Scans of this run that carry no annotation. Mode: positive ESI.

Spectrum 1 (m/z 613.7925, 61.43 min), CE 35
strong (>30%): 216.890 568.012 595.531
medium (5-30%): 319.309 399.224 441.113

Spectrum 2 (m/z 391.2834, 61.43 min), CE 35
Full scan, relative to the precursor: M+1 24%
strong (>30%): 148.967 167.019 261.908 279.174 280.064 374.201
medium (5-30%): 126.968 149.945 167.829 207.221 260.272 265.311 300.171 316.394 333.269 334.377 335.375 374.947

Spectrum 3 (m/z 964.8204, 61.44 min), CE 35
strong (>30%): 807.165 901.445

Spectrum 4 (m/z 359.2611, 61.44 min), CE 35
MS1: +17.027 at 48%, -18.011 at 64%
strong (>30%): 341.267
medium (5-30%): 245.305 275.949 323.255
weak (<5%): 135.139 172.980 217.219 261.314 299.300 310.058 313.097 314.261 316.074 317.134 324.287 327.095 341.966

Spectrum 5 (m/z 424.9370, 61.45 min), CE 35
strong (>30%): 159.094 245.044 249.236 252.300 257.199 263.156 319.072 354.331 361.174 378.822 384.085 387.283
medium (5-30%): 208.899 232.167 278.974 283.337 397.215 415.764

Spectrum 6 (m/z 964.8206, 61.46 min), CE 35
strong (>30%): 903.756

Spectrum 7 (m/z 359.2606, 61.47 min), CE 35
strong (>30%): 341.196
medium (5-30%): 136.890 265.309 273.295 310.197 323.195 350.359
weak (<5%): 120.974 124.888 170.952 174.803 215.124 239.259 263.202 285.180 317.960 325.262 342.224

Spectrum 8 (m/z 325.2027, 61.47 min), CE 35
strong (>30%): 269.181
medium (5-30%): 184.092 213.225 225.255 307.120
weak (<5%): 169.046 185.062 264.984 279.215

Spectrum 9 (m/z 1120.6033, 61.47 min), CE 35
strong (>30%): 760.279 890.076 989.834
medium (5-30%): 414.437 878.209

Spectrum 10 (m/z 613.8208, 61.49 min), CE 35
strong (>30%): 287.174 355.137 397.430 423.104 437.452 480.162 555.364 596.159
medium (5-30%): 595.015 608.925

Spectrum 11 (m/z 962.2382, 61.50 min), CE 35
strong (>30%): 417.682 692.394 716.989 817.182 856.361 932.649
medium (5-30%): 946.516

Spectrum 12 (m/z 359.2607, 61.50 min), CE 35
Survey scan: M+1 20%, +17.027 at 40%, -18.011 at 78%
strong (>30%): 341.332
medium (5-30%): 251.133 265.267 313.202 323.349 325.197 327.312 342.139
weak (<5%): 149.049 309.971 317.679

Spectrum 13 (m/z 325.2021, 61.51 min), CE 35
strong (>30%): 269.220
medium (5-30%): 268.206 307.106
weak (<5%): 183.176 308.258

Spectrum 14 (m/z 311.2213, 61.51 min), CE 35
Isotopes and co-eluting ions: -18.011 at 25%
strong (>30%): 293.189
medium (5-30%): 225.100 234.881 251.127 253.091 265.113 269.812
weak (<5%): 141.142 143.018 180.977 219.135 241.201 283.810

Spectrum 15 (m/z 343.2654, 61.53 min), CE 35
strong (>30%): 325.243
medium (5-30%): 307.272
weak (<5%): 135.126 297.352 302.173 308.261 325.979

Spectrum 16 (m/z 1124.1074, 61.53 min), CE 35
strong (>30%): 876.563

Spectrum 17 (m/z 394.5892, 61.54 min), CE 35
strong (>30%): 141.075 253.252 351.307 376.128
medium (5-30%): 156.991 167.069 350.308 376.785 378.438

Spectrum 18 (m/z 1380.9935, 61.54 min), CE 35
strong (>30%): 392.163 427.770

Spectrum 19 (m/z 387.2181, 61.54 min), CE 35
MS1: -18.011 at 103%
strong (>30%): 248.962 299.165 327.792 345.073 370.224
medium (5-30%): 211.214 262.174 273.286 346.118

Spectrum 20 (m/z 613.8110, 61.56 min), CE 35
strong (>30%): 567.312 577.357 596.296
medium (5-30%): 384.784

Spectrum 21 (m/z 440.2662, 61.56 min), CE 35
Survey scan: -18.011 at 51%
strong (>30%): 251.161 271.157 306.858 353.179 373.007 386.867 391.440 395.809 422.120 431.129
medium (5-30%): 162.911 252.936 329.958 385.085 385.975 404.122 405.107 423.280

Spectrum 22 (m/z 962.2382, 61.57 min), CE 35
strong (>30%): 305.650

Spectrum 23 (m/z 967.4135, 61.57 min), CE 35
strong (>30%): 524.694

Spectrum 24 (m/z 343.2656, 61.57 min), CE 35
strong (>30%): 325.278
medium (5-30%): 297.295 307.271 308.372 326.107
weak (<5%): 124.944 191.156 205.108 293.911 301.370

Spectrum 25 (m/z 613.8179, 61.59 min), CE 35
strong (>30%): 567.211 569.971 596.426 604.525
medium (5-30%): 250.832

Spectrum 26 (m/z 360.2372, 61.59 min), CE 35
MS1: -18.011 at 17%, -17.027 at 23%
strong (>30%): 271.122 289.265 324.213 342.109 343.025
medium (5-30%): 153.059 164.887 173.003 185.109 231.022 237.057 243.222 249.189 275.255 279.191 307.233 311.160 325.079

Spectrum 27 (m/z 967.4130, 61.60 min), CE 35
strong (>30%): 616.027 724.098 949.313

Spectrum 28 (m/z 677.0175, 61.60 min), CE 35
strong (>30%): 521.329 658.261 659.639
medium (5-30%): 389.397 636.003 648.451

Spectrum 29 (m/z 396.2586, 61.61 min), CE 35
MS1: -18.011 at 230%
strong (>30%): 336.154 343.286 360.838 378.113
medium (5-30%): 122.835 354.887

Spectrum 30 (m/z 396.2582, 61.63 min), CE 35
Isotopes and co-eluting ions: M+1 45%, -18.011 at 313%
strong (>30%): 189.846 211.139 360.341 378.066 378.698
medium (5-30%): 290.221

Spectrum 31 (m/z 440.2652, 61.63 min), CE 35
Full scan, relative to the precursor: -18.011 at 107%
strong (>30%): 279.135 351.239 387.156 421.906 422.760 425.879
medium (5-30%): 131.065 132.954 143.082 277.325 311.241 353.294 383.135 394.731 396.072 404.118 409.973 431.259

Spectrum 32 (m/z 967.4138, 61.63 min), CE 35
strong (>30%): 367.240 691.500 947.265
medium (5-30%): 829.122

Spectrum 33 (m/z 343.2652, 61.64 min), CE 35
strong (>30%): 325.267
weak (<5%): 174.989 216.903 236.781 297.165 301.114 307.747 326.189 334.082

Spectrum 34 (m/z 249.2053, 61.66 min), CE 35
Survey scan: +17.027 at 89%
strong (>30%): 114.924 172.985
medium (5-30%): 191.065 231.034

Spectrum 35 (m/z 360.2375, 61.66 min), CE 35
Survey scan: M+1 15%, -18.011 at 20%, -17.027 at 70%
strong (>30%): 180.881 210.971 231.091 251.089 271.148 275.106 289.166 293.315 307.133 310.988 315.283 324.118 325.073 329.014 342.284
medium (5-30%): 205.125 237.085 343.223

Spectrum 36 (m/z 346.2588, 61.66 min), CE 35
strong (>30%): 199.221 275.294 293.135 305.149 315.255 329.147
medium (5-30%): 155.142 179.126 248.200 257.267 279.250 296.888 311.237 331.102

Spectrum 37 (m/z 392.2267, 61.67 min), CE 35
strong (>30%): 148.978 149.913 166.902 280.037 343.211 374.202
medium (5-30%): 152.830 185.022 251.074 277.105 289.275 320.253 329.358 333.373 348.020 368.819 374.996 383.765

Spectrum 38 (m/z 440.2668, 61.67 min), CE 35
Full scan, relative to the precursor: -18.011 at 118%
strong (>30%): 369.226 405.398 421.806
medium (5-30%): 156.980 178.881 196.934 263.074 304.175 360.934 365.784 367.305 380.923 396.243 401.998 403.737 406.212 422.417
weak (<5%): 290.272

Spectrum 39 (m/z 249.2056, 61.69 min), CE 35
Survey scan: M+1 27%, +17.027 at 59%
strong (>30%): 173.061
medium (5-30%): 151.175 220.928

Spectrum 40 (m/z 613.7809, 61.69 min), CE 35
strong (>30%): 159.966 448.388 532.350 570.187 576.813 592.693 596.176 612.077
medium (5-30%): 241.078 245.254 338.984 425.882 497.547 583.430 595.019

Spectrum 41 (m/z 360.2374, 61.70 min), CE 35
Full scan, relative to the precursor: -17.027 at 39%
strong (>30%): 155.186 156.155 169.091 192.991 195.200 200.816 249.111 324.684 329.122 341.970 342.897
medium (5-30%): 140.958 206.945 221.088 254.961 266.214 289.217 307.262

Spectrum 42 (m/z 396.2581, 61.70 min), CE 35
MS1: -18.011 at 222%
strong (>30%): 255.121 336.348 378.295
medium (5-30%): 220.141 318.211 355.093

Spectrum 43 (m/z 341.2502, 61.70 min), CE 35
strong (>30%): 323.288
medium (5-30%): 187.102 196.973 297.212
weak (<5%): 117.090 121.068 173.035 205.148 242.888 267.220 279.021 283.347 305.197

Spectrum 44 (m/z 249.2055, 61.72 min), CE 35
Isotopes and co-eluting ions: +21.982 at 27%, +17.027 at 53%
strong (>30%): 114.845 172.867
medium (5-30%): 116.984 231.103
weak (<5%): 174.988 187.193 188.986 203.237 212.962

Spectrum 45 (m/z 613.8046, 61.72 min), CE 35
strong (>30%): 540.584 596.461 605.620
medium (5-30%): 517.626 571.033 580.404

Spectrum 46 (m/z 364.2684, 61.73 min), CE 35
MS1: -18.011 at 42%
strong (>30%): 273.062 333.047 346.290
medium (5-30%): 113.132 141.150 328.267

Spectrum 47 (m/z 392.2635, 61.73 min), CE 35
strong (>30%): 147.118 150.076 152.891 279.155 304.170 374.210
medium (5-30%): 168.066 171.048 221.246 238.877 260.178 261.299 343.319 357.008

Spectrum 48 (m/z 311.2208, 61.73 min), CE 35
strong (>30%): 293.196
medium (5-30%): 140.882 168.843 187.066 198.915 207.108 215.252 222.828 227.266 237.244 253.158 264.229 275.245
weak (<5%): 110.892 121.131 125.042 190.892 239.299

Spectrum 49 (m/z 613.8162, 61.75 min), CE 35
strong (>30%): 337.775 426.966 555.378 569.049 596.573 599.324
medium (5-30%): 251.012 522.904 568.362 594.920

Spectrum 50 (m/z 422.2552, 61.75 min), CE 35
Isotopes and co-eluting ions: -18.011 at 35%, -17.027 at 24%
strong (>30%): 311.130 351.259 386.957 391.096 404.335
medium (5-30%): 146.895 158.879 191.038 228.284 255.002 285.314 337.378 359.121 373.317 377.713 379.408 400.131 405.447

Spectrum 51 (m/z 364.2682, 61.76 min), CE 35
strong (>30%): 157.122 297.190 306.272 322.954 332.933 346.385
medium (5-30%): 112.945 119.066 125.054 132.973 141.150 155.157 191.020 243.947 253.080 302.126 303.988 329.053

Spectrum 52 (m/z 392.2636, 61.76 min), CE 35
strong (>30%): 148.834 150.191 167.021 278.859 279.948 374.260
medium (5-30%): 137.177 169.152 172.934 185.020 202.955 209.049 214.980 276.129 334.384 343.160 357.297 375.111

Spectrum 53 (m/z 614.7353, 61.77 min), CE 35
strong (>30%): 239.108 251.270 523.932 569.224 574.231 583.412 590.605 596.224 597.013 606.302
medium (5-30%): 329.410 537.916 539.469 568.196 578.646

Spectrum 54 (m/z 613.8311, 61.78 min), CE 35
strong (>30%): 581.023 595.087
medium (5-30%): 332.319 354.876 356.090 381.833 439.951 442.294 483.531 568.513 575.023 577.188 596.619
weak (<5%): 549.285

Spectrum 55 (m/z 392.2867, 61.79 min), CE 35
strong (>30%): 149.074 151.076 163.089 169.191 279.880 304.219 339.143 374.231 375.193
medium (5-30%): 121.967 137.119 142.934 161.017 168.015 185.069 197.092 351.226 383.174

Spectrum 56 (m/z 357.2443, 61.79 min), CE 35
strong (>30%): 339.229
weak (<5%): 147.039 165.034 169.200 203.170 208.845 228.028 253.207 254.754 315.660 321.317

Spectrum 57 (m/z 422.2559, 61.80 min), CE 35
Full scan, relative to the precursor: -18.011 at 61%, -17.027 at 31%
strong (>30%): 196.878 247.075 283.156 291.348 293.362 337.204 354.988 377.049 386.874 391.213 405.253
medium (5-30%): 201.179 253.113 259.258 305.205 319.267 359.364 407.968

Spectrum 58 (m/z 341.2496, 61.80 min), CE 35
strong (>30%): 323.383
medium (5-30%): 171.184 210.910
weak (<5%): 148.948 293.761 305.186

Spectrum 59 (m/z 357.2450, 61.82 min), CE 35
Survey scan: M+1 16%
strong (>30%): 339.201
medium (5-30%): 321.242
weak (<5%): 268.954 282.923 290.043 315.689

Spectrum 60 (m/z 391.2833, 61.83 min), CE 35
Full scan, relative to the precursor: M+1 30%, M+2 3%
strong (>30%): 148.948 150.001 231.168 278.915 280.120 325.312 355.906 356.877 374.392
medium (5-30%): 113.932 203.069 235.023 257.216 262.083 263.827 315.105 343.029 347.128

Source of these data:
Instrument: LTQ-FT (Thermo Fisher Scientific)
Sample: blank injection
Title: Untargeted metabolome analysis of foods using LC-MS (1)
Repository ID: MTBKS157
